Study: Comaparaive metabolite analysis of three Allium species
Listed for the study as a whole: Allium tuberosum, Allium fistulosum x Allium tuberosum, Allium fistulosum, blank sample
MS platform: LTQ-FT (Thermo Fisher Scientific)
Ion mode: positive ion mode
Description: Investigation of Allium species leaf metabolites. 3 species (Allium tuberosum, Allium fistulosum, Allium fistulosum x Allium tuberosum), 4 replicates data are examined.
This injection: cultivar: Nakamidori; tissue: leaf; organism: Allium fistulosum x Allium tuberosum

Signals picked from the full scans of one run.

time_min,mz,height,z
34.54,1350.519,2.8e4,-
34.54,378.028,2.4e4,-
34.54,1351.474,2.2e4,-
34.54,489.037,2.2e4,-
34.56,1350.032,1.2e5,3
34.56,1350.803,7.2e4,-
34.56,315.096,4.1e4,-
34.56,1027.797,2.9e4,-
34.56,559.215,2.9e4,-
34.56,541.281,2.4e4,-
34.56,611.169,2.2e4,-
34.59,1026.043,1.2e5,-
34.59,821.621,3.8e4,-
34.59,1369.055,3.0e4,-
34.59,961.793,2.5e4,-
34.59,1026.738,2.0e4,-
34.59,464.130,2.0e4,-
34.62,317.090,5.2e4,-
34.62,1368.054,5.2e4,3
34.62,1349.802,2.5e4,3
34.62,1351.187,2.1e4,2
34.62,1350.854,2.0e4,-
34.62,578.312,1.8e4,-
34.65,1026.516,4.0e4,2
34.65,822.237,3.5e4,-
34.65,315.089,3.3e4,-
34.70,332.266,6.1e4,-
34.70,249.206,3.5e4,-
34.72,656.314,1.0e5,-
34.72,1349.696,4.4e4,-
34.75,333.275,6.2e4,-
34.75,314.269,4.4e4,-
34.75,378.029,2.8e4,-
34.75,309.998,2.2e4,-
34.75,811.386,2.2e4,-
34.78,821.034,5.9e4,-
34.80,1147.083,2.7e4,-
34.80,811.437,2.5e4,-
34.90,228.196,6.2e4,-
34.93,609.070,1.9e4,-
